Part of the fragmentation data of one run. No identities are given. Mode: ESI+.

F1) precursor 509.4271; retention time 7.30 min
 Product m/z       I(rel)
-------------------------
     71.0880           83
     81.0731           47
     85.1039          133
     87.0484           47
     89.0630          453
    104.1119          105
    113.1385           45
    133.0920          489
    134.0955           45
    149.0650          121
    155.0189           43
    177.1199          299
    178.1220           46
    184.0813          111
    221.1494           58
    239.1540           55
    289.1794           43
    327.2120           43
    333.2023           42
    340.3054           46
    362.2464           87
    377.2343           54
    507.3514          999

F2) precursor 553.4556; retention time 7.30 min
 Product m/z       I(rel)
-------------------------
     69.0722           44
     85.1044          179
     87.0491           48
     89.0638          653
    117.0945           51
    121.0715           63
    127.1536           69
    133.0920          999
    134.0970           88
    135.1029           46
    177.1200          347
    184.0850           87
    261.2347           54
    289.1786           50
    327.2153           52
    333.1993           43
    371.2459           51
    451.2490           68
    551.3781          581
    551.8536           47

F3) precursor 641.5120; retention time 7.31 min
 Product m/z       I(rel)
-------------------------
     85.1055          141
     87.0476           77
     89.0634          525
    103.0442           48
    111.1224           46
    113.1379           63
    117.0951           81
    127.1545           64
    131.0762           63
    133.0920          999
    134.0949           83
    144.0842           45
    177.1200          435
    221.1497          104
    315.3028           52
    339.2308           54
    357.2483           44
    375.2580           42
    459.3075           47
    638.4078           59
    639.4298          205
    639.5096           41

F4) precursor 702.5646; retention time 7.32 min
 Product m/z       I(rel)
-------------------------
     85.1052          115
     87.0477           64
     89.0634          441
     99.1211           88
    111.1230           49
    113.1377           71
    117.0956           72
    127.1527          109
    131.0759           56
    133.0917          999
    134.0952           81
    175.1044           48
    177.1197          559
    178.1237           70
    183.2194          123
    221.1484          139
    227.2486           78
    265.1766           44
    271.2760           92
    315.3018          101
    365.1523           96
    503.3278           84
    685.5385          239
    686.5400          101
    699.4752           42
    702.5679          396

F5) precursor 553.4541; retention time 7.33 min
 Product m/z       I(rel)
-------------------------
     71.0882          118
     85.1046          221
     87.0475           52
     89.0631          737
     99.1209           46
    111.1226           46
    113.1361           41
    117.0942           42
    127.1528           79
    131.0736           40
    133.0917          999
    134.0948           87
    163.0836           47
    177.1198          538
    178.1232           42
    221.1471           79
    261.1225           45
    283.1852           51
    296.2092           66
    327.2206           74
    371.2421           99
    377.2375           47
    509.4218           62
    539.4337           52
    551.3809          329

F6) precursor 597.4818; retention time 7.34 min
 Product m/z       I(rel)
-------------------------
     85.1045           70
     89.0633          221
    133.0912          349
    141.1338           84
    177.1198          157
    245.2383           57
    253.2645           99
    263.2485           83
    281.2613          112
    299.2712          999
    300.2747          182
    595.4073           63

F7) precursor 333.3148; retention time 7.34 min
 Product m/z       I(rel)
-------------------------
     89.0636           87
    105.0371          239
    106.0416           51
    149.0657          999
    150.0695          102
    151.1025           63

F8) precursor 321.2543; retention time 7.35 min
 Product m/z       I(rel)
-------------------------
     81.0736           22
     91.0597           37
     93.0743           31
     95.0915           26
    105.0739           32
    107.0541           21
    107.0914           32
    119.0908           39
    141.1340           27
    155.0470           22
    201.1220           20
    205.0840           49
    207.0971           22
    219.1398           41
    233.0782           46
    251.0903           23
    277.1076           35
    318.7220          126
    319.2209           56
    321.2547          999

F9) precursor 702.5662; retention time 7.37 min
 Product m/z       I(rel)
-------------------------
     71.0890           55
     85.1056          108
     87.0484           49
     89.0634          383
     99.1206           50
    113.1370           71
    117.0949           66
    127.1528           89
    133.0917          999
    134.0956           77
    141.1698           44
    177.1201          551
    183.2198          217
    184.0816           94
    221.1474          160
    227.2479           86
    265.1737           49
    271.2758           75
    309.2049           52
    315.3033           85
    365.1518           48
    402.2895           65
    503.3302          122
    504.3390           44
    685.5388          260
    686.5437          119
    699.4642           66
    702.5668          407

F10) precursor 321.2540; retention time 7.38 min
 Product m/z       I(rel)
-------------------------
     81.0725           79
    107.0552           49
    107.0911           45
    109.1064           37
    161.0693           41
    163.0391           39
    175.1543           38
    187.0689           42
    189.0880           58
    205.0921           41
    217.1208           53
    233.0852           59
    251.0918          119
    277.1058           66
    318.2235           47
    318.7213          122
    319.2270           73
    321.2529          999

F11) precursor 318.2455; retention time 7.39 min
 Product m/z       I(rel)
-------------------------
     71.0903          140
     81.0732          124
     95.0880          109
    105.0373          498
    106.0399          141
    109.1053          124
    123.1220          172
    133.1060           89
    141.1339          420
    149.0658          999
    150.0692          698
    151.0728           83
    161.0703          140
    181.0455          140
    183.0867          171
    187.0728          100
    189.0523           88
    205.0876          148
    207.0629          265
    217.1181           82
    219.1356           83
    225.0760           86
    227.1149          160
    231.1001           92
    233.0783          182
    251.0914          292
    253.2657           91
    277.1072          217

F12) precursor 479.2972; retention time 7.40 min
 Product m/z       I(rel)
-------------------------
    137.0056          483
    147.0267           44
    191.0185          179
    193.0710           54
    201.0033          111
    219.0149          999
    220.0181           71
    237.0254          103
    275.0805           66
    293.0914           82
    349.1568           71

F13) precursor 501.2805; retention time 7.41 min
 Product m/z       I(rel)
-------------------------
    158.9876           24
    215.0542          131
    216.0570           18
    233.0648           36
    271.0822           20
    289.0936           11
    297.0621           13
    315.0743           13
    327.1472           28
    343.1423           36
    345.1585           48
    371.1395          102
    372.1448           26
    389.1494           36
    399.2078           46
    400.2136           10
    401.2229           59
    402.2296           11
    427.2049           71
    428.2054           24
    445.2156          256
    446.2184           44
    447.2189           11
    498.3361           15
    499.3826           13
    501.2803          999

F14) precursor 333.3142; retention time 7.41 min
 Product m/z       I(rel)
-------------------------
     71.0878           72
     85.1065           81
     89.0636          118
     91.0573          580
     92.0609           66
    105.0385          111
    149.0661          437
    150.0673           60
    151.1018           49
    207.0652           42
    240.2795          999
    241.2834          171
    242.2851           52

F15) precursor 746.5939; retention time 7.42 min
 Product m/z       I(rel)
-------------------------
     85.1049          149
     87.0468           83
     89.0633          469
     99.1210           70
    103.0424           48
    113.1376          113
    117.0957           85
    127.1538          107
    131.0769           54
    133.0914          999
    134.0941           82
    141.1697           43
    177.1198          590
    178.1245           50
    183.2197          202
    221.1488          152
    227.2480           97
    265.1764           61
    271.2743          153
    283.1871           46
    315.3029          113
    445.2528           57
    547.3544           86
    729.5674          251
    730.5724          111
    743.4842          103
    744.4861           63
    746.5943          496

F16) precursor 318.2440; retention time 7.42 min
 Product m/z       I(rel)
-------------------------
     71.0163          130
     81.0716           89
     89.0265          822
     95.0893           76
     97.1054           96
    105.0375          536
    106.0408          209
    110.9787           78
    128.9920           94
    145.0230           72
    145.0914          252
    149.0662          999
    150.0697          755
    151.0712          148
    161.0716          123
    163.0365          159
    181.0473          163
    183.0860          163
    189.0507          136
    207.0630          349
    207.0977           73
    227.1125          148
    233.0791          314
    251.0907          543
    261.1111          103
    277.1076          445
    296.2060          151
    296.7053           86

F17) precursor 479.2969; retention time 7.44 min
 Product m/z       I(rel)
-------------------------
     89.0638           71
    133.0919           83
    137.0059          436
    147.0269           46
    191.0187          170
    193.0694           51
    201.0026           96
    219.0145          999
    220.0172           94
    237.0266          105
    275.0804           72
    293.0910          101
    349.1565           69
    477.3383           73

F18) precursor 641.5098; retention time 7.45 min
 Product m/z       I(rel)
-------------------------
     89.0628          139
    133.0912          208
    177.1195           88
    325.2122          999
    326.2158          149
    337.1194          760
    338.1235          132
    355.2303           43

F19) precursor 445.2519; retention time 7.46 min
 Product m/z       I(rel)
-------------------------
    177.0364           46
    179.0757          206
    259.0456          177
    287.1150           42
    315.1106          227
    333.1221          144
    343.1797           57
    371.1766           53
    389.1870          331
    390.1900           56
    443.3536          999
    445.2522          758

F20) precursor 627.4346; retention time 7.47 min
 Product m/z       I(rel)
-------------------------
    103.0442           80
    133.0923           53
    325.2131          999
    326.2164          198
    624.0651          111

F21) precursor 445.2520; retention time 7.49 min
 Product m/z       I(rel)
-------------------------
    179.0757          170
    259.0455          145
    315.1110          180
    333.1220          111
    343.1793           42
    389.1869          257
    443.3537          999
    445.2521          568

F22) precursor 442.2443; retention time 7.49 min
 Product m/z       I(rel)
-------------------------
    153.0014           97
    159.0256           62
    162.9868           91
    177.0365          132
    179.0761          702
    180.9978          412
    197.0871           65
    199.0089           60
    217.9841           91
    230.1629           50
    231.0500           79
    237.0625           41
    246.0167           69
    259.0457          587
    274.0485           66
    277.0557           93
    287.1147          119
    289.1302           51
    302.0822           56
    315.1106          698
    316.1147           62
    333.1221          440
    343.1793          166
    345.1949           75
    371.1762          126
    389.1867          999
    390.1893           84

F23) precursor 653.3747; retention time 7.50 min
 Product m/z       I(rel)
-------------------------
     89.0634          182
    133.0910          286
    177.1204          110
    184.0793           97
    217.9829          234
    230.1642          104
    246.0153          417
    274.0485          722
    302.0815          999
    330.1143          940
    331.1166           74
    337.1193          585
    338.1240           73
    358.1453          663
    371.2009           71
    373.2338           78
    386.1799          635
    386.6807          201
    414.2114          517
    414.7103          221
    441.2973           76
    442.2448          536
    442.7464          239
    445.2516          380
    491.0231           85
    559.1631           74
    603.1512           71
    641.5106           82

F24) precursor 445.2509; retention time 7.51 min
 Product m/z       I(rel)
-------------------------
    179.0756           69
    259.0454           54
    315.1098           69
    333.1211           44
    389.1870           96
    443.3529          999
    445.2509          209

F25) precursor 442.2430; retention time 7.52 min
 Product m/z       I(rel)
-------------------------
    153.0009           70
    159.0247           54
    162.9847           76
    177.0356          150
    179.0757          656
    180.9967          366
    197.0864           71
    199.0078           69
    217.9817           49
    230.1640           67
    231.0475           71
    259.0453          513
    274.0486           49
    277.0554           84
    287.1136          124
    289.1291           55
    315.1100          652
    316.1122           53
    333.1216          432
    343.1783          176
    345.1953           86
    371.1736          152
    389.1862          999
    390.1908           63

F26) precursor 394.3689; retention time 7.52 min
 Product m/z       I(rel)
-------------------------
     71.0887           73
     73.0692           73
     81.0748           76
     85.1037          307
     89.0633          592
     90.0681          126
     97.1043           91
    105.0396           70
    107.0744          109
    107.0893           73
    123.1204           67
    133.0911          999
    139.0333           68
    151.1023          353
    157.1091          105
    159.1216           96
    177.1199          142
    195.1311          954
    196.1360          137
    251.0908           74
    353.2512           68
    377.3468          102

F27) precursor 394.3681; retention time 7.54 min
 Product m/z       I(rel)
-------------------------
     71.0890          116
     85.1043          124
     89.0630          999
    127.1517          103
    133.0919          891
    134.0948           91
    145.1072          148
    151.1027          311
    159.1246           88
    177.1190          220
    195.1309          539
    196.1350          177
    210.9770          115
    355.2279           78
    377.3421          232

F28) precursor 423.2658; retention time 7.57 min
 Product m/z       I(rel)
-------------------------
     89.0629           81
    134.9890          114
    153.0005          509
    162.9852          388
    180.9962          999
    182.0009           41
    199.0069          172
    237.0618           46

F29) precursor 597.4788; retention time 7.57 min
 Product m/z       I(rel)
-------------------------
     71.0873           47
     85.1046           61
     89.0633          519
    113.1348           40
    133.0905          789
    134.0944           99
    149.0654           42
    177.1180          305
    183.2166          127
    221.1448           55
    261.1183           50
    283.1849           47
    296.2056           49
    375.1578          214
    376.1573           71
    414.3940           42
    415.2715          105
    473.2284          110
    595.2731          999
    597.4804           46

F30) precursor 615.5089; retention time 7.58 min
 Product m/z       I(rel)
-------------------------
     71.0880           55
     85.1041          105
     89.0628          517
    113.1371           61
    117.0946           52
    127.1531           57
    131.0747           43
    133.0910          999
    134.0952          101
    177.1189          461
    178.1238           43
    183.2178          248
    221.1481          100
    227.2445           61
    265.1735           40
    271.2743           82
    315.3005           87
    371.2423           43
    415.2699          187
    597.4797          215
    598.4803           67
    615.5080           64

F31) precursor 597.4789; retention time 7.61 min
 Product m/z       I(rel)
-------------------------
     89.0628          206
    133.0904          345
    177.1177          118
    253.1130           46
    375.1567          326
    376.1543           47
    473.2314          133
    595.2736          999

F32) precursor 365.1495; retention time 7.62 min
 Product m/z       I(rel)
-------------------------
     89.0629           54
     98.9791           79
    145.1008           63
    159.0021           95
    163.0795           57
    177.0157           54
    243.1095          103
    365.1504          999

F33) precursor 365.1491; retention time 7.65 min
 Product m/z       I(rel)
-------------------------
    109.1035           47
    163.0812           43
    243.1090           57
    277.1042           79
    362.7464           65
    365.1494          999

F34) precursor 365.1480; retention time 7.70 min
 Product m/z       I(rel)
-------------------------
    105.0368           36
    116.9826           24
    142.9428           25
    162.9839           24
    163.0806           50
    243.1039           51
    319.1719           37
    365.1465          999

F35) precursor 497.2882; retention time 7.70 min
 Product m/z       I(rel)
-------------------------
     89.0653            7
     98.9872            9
    133.0903            9
    155.0164           21
    283.1798            5
    285.1839            7
    293.1465           13
    295.1584            6
    303.1929           13
    321.1410            5
    339.1477            5
    367.1486           28
    367.2234           19
    385.1575            9
    395.2162           39
    396.2183           10
    423.2126           17
    441.2241          128
    442.2295           32
    443.2308            6
    497.2881          999

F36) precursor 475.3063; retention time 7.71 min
 Product m/z       I(rel)
-------------------------
    123.0119          232
    141.0228          810
    151.0071           56
    159.0337          693
    160.0381           54
    169.0184          814
    170.0251           54
    187.0296          999
    188.0350           80
    197.0158           81
    197.0839          130
    215.0259          226
    225.0859           57
    233.0323           41
    243.0942           78
    271.0884           51
    283.1600           46
    472.3447           48
    473.3586           74

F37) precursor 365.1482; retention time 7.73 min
 Product m/z       I(rel)
-------------------------
    163.0736           26
    215.0317           47
    243.1067           68
    365.1482          999

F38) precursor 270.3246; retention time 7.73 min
 Product m/z       I(rel)
-------------------------
     71.0881          105
     83.0886           48
     85.1027          150
    140.0467          158
    229.2248           47
    270.3244          999

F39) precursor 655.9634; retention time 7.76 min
 Product m/z       I(rel)
-------------------------
     85.1037          173
     89.0626          505
    133.0906          983
    134.0928           72
    144.0814          374
    155.1044          120
    166.0959          370
    177.1176          643
    188.1105          186
    221.1485          174
    265.1759           81
    289.1688          104
    309.2048           75
    333.1973          244
    337.1156          827
    338.1189          999
    339.1207          370
    365.1492          125
    375.2133           72
    377.2272          228
    413.3032           77
    457.3273           69
    653.4479          104

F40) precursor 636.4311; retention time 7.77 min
 Product m/z       I(rel)
-------------------------
     89.0621           42
    133.0899           64
    144.0820           35
    166.0962           23
    177.1185           43
    188.1103           19
    221.1455           19
    289.1738           15
    325.2091           49
    333.1989           30
    337.1163           40
    377.2280           18
    633.4750          359
    633.9224           28
    634.4795          151
    636.4275          999

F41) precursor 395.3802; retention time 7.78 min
 Product m/z       I(rel)
-------------------------
     81.0725          263
     91.0573          115
     93.0731          120
     95.0883          261
    105.0730          274
    107.0891          206
    109.1043          250
    117.0740          169
    119.0883          144
    123.1204          181
    131.0893          283
    133.1057          510
    135.1207          135
    143.0909          109
    145.1058          990
    146.1092          126
    147.1218          516
    157.1068          273
    159.1221          999
    161.1383          202
    173.1376          281
    185.1384          132
    187.1544          107
    199.1542          188
    213.1710          163
    241.2038          102
    255.2199          125
    395.3800          744

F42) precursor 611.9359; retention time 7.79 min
 Product m/z       I(rel)
-------------------------
     85.1028           93
     87.0480           79
     89.0631          691
    111.1224           71
    131.0741          105
    133.0901          999
    144.0810          332
    166.0965          335
    177.1183          583
    178.1192           72
    188.1087          218
    197.2331           88
    210.1250          130
    221.1460          235
    265.1713           78
    270.3245          373
    333.1970          237
    375.2144           71
    377.2267          285
    395.3807           96
    399.2890           72
    429.3810           75
    457.3294          123

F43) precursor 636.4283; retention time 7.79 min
 Product m/z       I(rel)
-------------------------
     89.0623           43
    325.2100           84
    337.1162           70
    633.4753          999
    634.4796          378
    636.4285          828

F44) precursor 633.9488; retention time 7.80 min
 Product m/z       I(rel)
-------------------------
     89.0626          659
     90.0660          117
    105.0358           93
    124.0849          142
    133.0904          999
    144.0813          481
    155.1011          122
    166.0939          168
    177.1171          746
    188.1084          163
    199.1291           95
    221.1431          122
    247.2096           97
    261.1224          112
    289.1692          146
    325.2056          226
    333.1996          371
    337.1152          401
    373.2419           91
    377.2300          245
    457.3424          113
    465.2705           90
    630.2620          127
    631.2638          222
    631.3900          132
    631.4443          376
    632.4324          223

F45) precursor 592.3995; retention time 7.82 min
 Product m/z       I(rel)
-------------------------
    133.0900           74
    589.4470          999
    590.4514          428
    592.3995          858

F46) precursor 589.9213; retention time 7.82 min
 Product m/z       I(rel)
-------------------------
     85.1043          208
     87.0465          164
     89.0623          843
     97.1031          117
    133.0900          965
    144.0824          436
    155.1038          172
    166.0968          272
    177.1164          999
    188.1080          173
    221.1471          195
    333.2012          296
    377.2234          234
    409.3623          766
    410.3622          178
    411.3715          187
    421.2486          133
    569.3342          142
    586.4215          172
    587.3589          161
    587.4310          435
    588.3494          123

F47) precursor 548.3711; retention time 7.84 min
 Product m/z       I(rel)
-------------------------
     89.0621           55
    133.0893           63
    177.1182           49
    337.1146           65
    545.4194          832
    545.8638           48
    546.4218          344
    548.3707          999

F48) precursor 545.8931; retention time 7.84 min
 Product m/z       I(rel)
-------------------------
     85.1042          147
     89.0624          555
     97.1037          118
    117.0945          223
    124.0846          177
    131.0735          144
    133.0896          850
    144.0821          463
    166.0952          312
    177.1165          422
    188.1086          118
    221.1427          147
    233.0857          215
    267.1331          128
    289.1702          162
    333.1985          235
    337.1136          999
    338.1169          154
    377.2279          293
    525.3063          108
    543.4025          235

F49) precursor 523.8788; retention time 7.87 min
 Product m/z       I(rel)
-------------------------
     85.0995           97
     89.0625          779
    124.0850          115
    131.0736          131
    133.0900          999
    144.0805          326
    166.0970          256
    177.1181          259
    210.1241          124
    221.1473          120
    289.1693          104
    327.2045          110
    333.2006          197
    341.3153          338
    377.2265          168
    521.3563          195
    521.4240          146

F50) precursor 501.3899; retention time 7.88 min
 Product m/z       I(rel)
-------------------------
     87.0453            5
     89.0623           31
    133.0907           40
    142.0904           19
    144.0785            8
    149.0618            5
    154.0918           26
    166.0950            9
    177.1176           18
    221.1449            7
    251.0872            8
    283.1837            6
    289.1718            7
    333.1948           15
    377.2300            6
    481.2729            8
    498.3825            5
    499.3896           27
    501.3915          999

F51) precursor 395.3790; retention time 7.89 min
 Product m/z       I(rel)
-------------------------
     81.0721          253
     91.0565          139
     93.0719          118
     95.0879          313
    105.0724          230
    107.0884          213
    109.1040          232
    117.0734          152
    119.0888          168
    121.1047          113
    123.1202          115
    131.0892          339
    133.1050          525
    135.1200          127
    143.0906          142
    145.1055          999
    146.1087          111
    147.1208          590
    149.1364          105
    157.1052          255
    159.1218          994
    160.1255          125
    161.1370          237
    173.1379          278
    185.1378          127
    199.1543          223
    213.1702          156
    395.3784          757

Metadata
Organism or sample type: Homo sapiens
Mass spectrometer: maXis
Preparation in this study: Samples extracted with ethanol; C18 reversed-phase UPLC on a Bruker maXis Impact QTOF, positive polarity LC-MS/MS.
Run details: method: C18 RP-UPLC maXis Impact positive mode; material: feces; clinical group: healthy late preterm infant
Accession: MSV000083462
